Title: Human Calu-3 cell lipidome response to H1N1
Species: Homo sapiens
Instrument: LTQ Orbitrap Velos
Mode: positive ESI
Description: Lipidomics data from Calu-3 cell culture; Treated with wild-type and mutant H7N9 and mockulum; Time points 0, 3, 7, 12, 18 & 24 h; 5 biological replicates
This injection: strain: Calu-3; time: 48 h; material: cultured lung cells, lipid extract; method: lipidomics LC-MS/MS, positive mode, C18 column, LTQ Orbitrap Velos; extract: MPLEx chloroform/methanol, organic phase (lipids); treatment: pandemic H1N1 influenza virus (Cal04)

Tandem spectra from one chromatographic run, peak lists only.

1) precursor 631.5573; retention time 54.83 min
ProductMz	rel_int %
95.084	77
97.100	30
109.100	56
111.116	14
121.100	18
123.115	30
135.115	13
161.130	14
341.300	96
631.556	100

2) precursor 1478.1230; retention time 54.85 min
ProductMz	rel_int %
692.649	100
693.609	99
694.682	17
706.635	12
784.612	69
785.635	86
786.619	22
798.687	13
799.671	21
968.687	14

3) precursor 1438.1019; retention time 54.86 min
ProductMz	rel_int %
691.640	4
692.629	100
693.714	3
706.666	13
746.611	71
747.602	6
760.639	16
875.696	5
929.665	11
1379.245	5

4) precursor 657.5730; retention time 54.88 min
ProductMz	rel_int %
91.053	32
93.069	81
95.084	100
97.100	30
105.068	24
107.084	51
109.100	52
121.099	47
123.115	23
135.115	30

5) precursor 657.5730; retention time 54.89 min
ProductMz	rel_int %
205.055	16
267.221	15
299.195	38
317.357	12
341.281	51
345.329	8
355.338	9
367.385	11
373.282	100
583.599	15

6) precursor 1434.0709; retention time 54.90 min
ProductMz	rel_int %
692.678	89
716.574	37
717.655	42
718.666	34
730.787	12
731.783	8
742.604	100
756.746	19
875.832	7
1375.354	10

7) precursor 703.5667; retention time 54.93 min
ProductMz	rel_int %
184.027	100
185.144	2
685.585	11

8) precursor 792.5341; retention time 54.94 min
ProductMz	rel_int %
184.042	100
184.992	5
606.758	3
607.625	12
651.575	86
733.623	3

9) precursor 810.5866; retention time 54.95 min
ProductMz	rel_int %
184.052	100
185.049	8
478.428	6
626.748	7
627.582	5
630.742	17
712.663	5
723.551	10
730.687	6
751.642	16

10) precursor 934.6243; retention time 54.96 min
ProductMz	rel_int %
425.787	19
788.521	13
875.692	21
876.484	17
878.643	35
879.558	30
903.567	10
916.817	48
917.790	14
934.632	100

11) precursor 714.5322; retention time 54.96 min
ProductMz	rel_int %
146.980	23
184.071	11
509.486	38
531.467	12
655.458	100
714.531	29

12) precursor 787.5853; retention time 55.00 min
ProductMz	rel_int %
184.041	100
185.085	51
186.107	29
221.125	15
503.177	32
504.389	17
505.207	10
689.518	26
728.516	9
744.454	20

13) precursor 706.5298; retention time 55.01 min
ProductMz	rel_int %
184.024	100
185.034	6
238.253	3
437.291	2
517.762	5
552.718	3
582.547	8
670.698	2
687.548	4
688.471	4

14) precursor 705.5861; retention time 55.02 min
ProductMz	rel_int %
184.042	100
185.075	5
564.503	20
581.674	12
687.756	7

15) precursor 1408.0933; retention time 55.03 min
ProductMz	rel_int %
690.612	3
691.966	4
692.626	100
706.657	12
716.592	65
718.569	3
730.631	11
875.621	5
899.679	9
1349.224	7

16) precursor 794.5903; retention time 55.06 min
ProductMz	rel_int %
184.023	68
185.017	18
186.025	7
611.568	17
653.558	5
735.534	100
736.349	3

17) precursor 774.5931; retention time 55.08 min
ProductMz	rel_int %
183.988	100
185.019	25
186.066	9
390.280	2
589.786	6
676.686	3
715.543	4
730.531	2
731.489	2
756.662	4

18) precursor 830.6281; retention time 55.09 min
ProductMz	rel_int %
184.080	12
366.304	3
487.060	4
520.277	7
534.324	18
535.217	10
624.559	8
647.597	17
770.465	5
771.585	100

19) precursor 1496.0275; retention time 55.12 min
ProductMz	rel_int %
364.254	21
385.304	14
607.597	12
746.834	5
748.067	15
748.708	100
749.704	5
780.604	8
792.653	9
970.932	12

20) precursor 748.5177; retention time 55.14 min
ProductMz	rel_int %
184.041	3
266.297	3
364.269	100
385.287	40
508.322	2
607.534	5
730.560	14

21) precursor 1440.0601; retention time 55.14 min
ProductMz	rel_int %
692.627	100
693.628	99
694.565	25
707.721	11
746.603	62
747.620	80
748.681	21
760.706	15
761.636	15
930.687	15

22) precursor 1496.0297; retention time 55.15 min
ProductMz	rel_int %
714.647	34
732.743	43
748.526	42
749.686	100
750.733	57
766.663	42
780.568	23
792.590	41
806.748	87
972.792	20

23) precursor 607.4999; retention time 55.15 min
ProductMz	rel_int %
93.069	43
95.084	100
96.088	23
97.064	26
97.100	49
107.084	25
109.100	68
121.100	51
135.115	33
279.265	96

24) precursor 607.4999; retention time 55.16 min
ProductMz	rel_int %
261.260	5
265.289	14
266.265	19
267.217	16
268.251	8
279.246	100
309.255	7
533.652	8
551.500	4
589.544	13

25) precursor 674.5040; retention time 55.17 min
ProductMz	rel_int %
311.253	29
336.259	6
339.247	5
363.686	4
364.348	100
365.211	3
390.341	16
554.273	4
632.387	3
656.483	23

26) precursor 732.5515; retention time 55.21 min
ProductMz	rel_int %
184.096	100
268.278	6
464.230	3
585.242	5
660.781	4
714.539	4

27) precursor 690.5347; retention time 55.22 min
ProductMz	rel_int %
184.013	100
265.320	2
450.285	7
480.437	3

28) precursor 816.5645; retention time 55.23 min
ProductMz	rel_int %
184.180	100
376.341	5
481.159	9
550.396	52
551.186	3
631.769	11
752.870	5
756.892	16
757.724	58
770.846	11

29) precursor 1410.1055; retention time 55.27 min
ProductMz	rel_int %
692.575	100
693.604	27
706.633	13
716.652	13
717.626	18
718.611	88
732.638	13
875.674	8
901.690	7
1351.112	5

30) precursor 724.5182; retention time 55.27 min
ProductMz	rel_int %
93.069	13
95.084	17
107.084	12
119.084	13
121.100	18
129.053	17
133.099	13
266.280	25
361.269	100
364.256	36

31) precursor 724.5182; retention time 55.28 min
ProductMz	rel_int %
353.396	27
361.338	34
364.207	87
394.888	74
482.753	65
544.606	68
558.193	100
601.670	95
706.892	33

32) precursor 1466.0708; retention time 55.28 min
ProductMz	rel_int %
692.599	100
693.622	87
718.671	71
719.640	97
720.704	26
746.686	61
747.638	62
772.656	60
773.683	86
774.710	25

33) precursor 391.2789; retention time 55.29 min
ProductMz	rel_int %
113.143	26
149.008	91
167.124	14
179.093	5
261.188	36
279.165	100
313.884	10
319.292	4
333.774	7
373.288	10

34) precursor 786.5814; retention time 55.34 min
ProductMz	rel_int %
184.007	100
185.023	25
186.097	9
367.228	4
743.515	18

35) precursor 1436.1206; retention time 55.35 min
ProductMz	rel_int %
692.774	3
716.645	10
717.714	9
718.660	100
719.640	17
720.635	4
731.702	2
732.657	15
901.739	7
1377.133	3

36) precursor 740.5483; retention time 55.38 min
ProductMz	rel_int %
146.980	24
184.071	13
535.501	33
557.482	16
599.495	3
680.456	3
681.473	100
740.546	28

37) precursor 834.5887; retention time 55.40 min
ProductMz	rel_int %
184.077	100
185.101	4
301.931	2
649.607	5
651.547	5
652.404	2
747.726	27
775.652	23
779.590	6
780.629	3

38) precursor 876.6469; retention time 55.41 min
ProductMz	rel_int %
183.952	34
592.252	30
605.593	100
691.472	37
775.609	38
789.614	42
794.705	35
817.530	81
832.322	31
858.567	45

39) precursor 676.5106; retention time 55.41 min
ProductMz	rel_int %
95.084	20
97.100	17
121.099	17
135.115	14
184.070	27
266.280	22
267.284	24
311.254	68
312.257	100
313.260	63

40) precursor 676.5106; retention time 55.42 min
ProductMz	rel_int %
364.387	91
366.361	26
536.503	50
550.850	29
658.281	100
668.107	64

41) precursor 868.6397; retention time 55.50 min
ProductMz	rel_int %
184.003	100
464.333	51
478.333	34
512.229	34
655.685	34
683.558	51
768.129	35
808.567	71
809.610	36
850.662	44

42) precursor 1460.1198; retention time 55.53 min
ProductMz	rel_int %
692.623	17
693.585	9
718.607	100
732.632	11
742.610	76
744.703	8
756.613	11
767.601	8
768.637	14
925.654	8

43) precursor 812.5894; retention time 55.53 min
ProductMz	rel_int %
184.071	100
185.074	20
186.075	7
207.995	27
605.542	6
627.522	4

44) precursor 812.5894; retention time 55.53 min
ProductMz	rel_int %
184.025	100
185.131	26
186.076	6
208.050	36
605.683	38
627.606	54
714.725	28
725.643	33
753.544	19
769.472	8

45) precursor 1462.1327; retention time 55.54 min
ProductMz	rel_int %
718.650	100
719.621	64
720.569	11
732.655	12
742.616	37
743.624	46
744.623	61
756.676	9
757.622	9
758.640	10

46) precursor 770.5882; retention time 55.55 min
ProductMz	rel_int %
184.014	100
185.021	28
186.012	11
386.293	3
505.290	3
629.538	13
647.500	5
711.459	9
727.522	49

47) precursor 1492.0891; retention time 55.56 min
ProductMz	rel_int %
718.618	87
719.710	89
720.606	53
734.638	87
758.611	100
759.677	36
772.555	57
773.635	68
774.773	88
1133.681	26

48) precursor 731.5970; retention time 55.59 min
ProductMz	rel_int %
184.010	100
589.493	4
590.546	38
713.613	15

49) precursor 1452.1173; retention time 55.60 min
ProductMz	rel_int %
717.831	5
718.672	100
719.655	6
732.655	13
733.855	5
734.641	64
735.596	5
748.657	13
917.615	10
1393.184	4

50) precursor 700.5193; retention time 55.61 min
ProductMz	rel_int %
459.305	30
638.434	100
681.778	23

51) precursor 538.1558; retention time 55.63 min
ProductMz	rel_int %
149.043	94
151.039	26
281.047	70
282.048	32
283.044	80
299.057	89
300.058	43
301.055	100
346.969	31
417.029	85

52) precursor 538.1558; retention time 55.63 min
ProductMz	rel_int %
281.050	7
282.073	4
283.049	11
504.256	2
505.152	35
520.286	5
521.187	100

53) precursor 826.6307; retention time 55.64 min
ProductMz	rel_int %
183.999	26
185.105	8
636.311	12
641.676	15
643.598	9
735.522	9
767.552	32
770.521	26
808.663	29
826.624	100

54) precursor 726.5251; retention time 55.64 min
ProductMz	rel_int %
119.084	32
129.053	26
203.176	26
266.280	36
267.284	36
361.269	56
362.272	100
363.275	67
364.256	31
365.259	45

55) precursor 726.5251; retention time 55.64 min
ProductMz	rel_int %
270.273	14
362.758	19
364.371	67
413.280	22
542.556	14
629.560	37
666.558	36
667.591	15
682.737	19
707.644	100

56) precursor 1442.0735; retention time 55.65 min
ProductMz	rel_int %
693.737	28
706.702	84
707.762	100
708.691	48
718.786	35
719.663	56
720.926	52
721.723	60
735.058	45
735.803	60

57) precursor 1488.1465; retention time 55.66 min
ProductMz	rel_int %
718.660	74
719.664	83
720.682	20
732.703	12
733.670	13
744.744	15
768.651	78
769.669	100
770.657	28
783.667	17

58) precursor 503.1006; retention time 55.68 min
ProductMz	rel_int %
221.198	19
281.086	100
341.227	10
353.124	9
413.023	7
415.133	35
416.048	2
443.453	9
444.282	4

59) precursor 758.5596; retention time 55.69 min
ProductMz	rel_int %
184.033	100
575.687	4
617.461	3
634.658	6
635.654	3
697.311	2
698.546	15
699.629	40

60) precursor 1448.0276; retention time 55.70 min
ProductMz	rel_int %
361.255	10
364.358	25
583.437	7
706.630	7
718.534	8
724.569	100
730.755	8
742.672	7
756.627	6
946.781	23
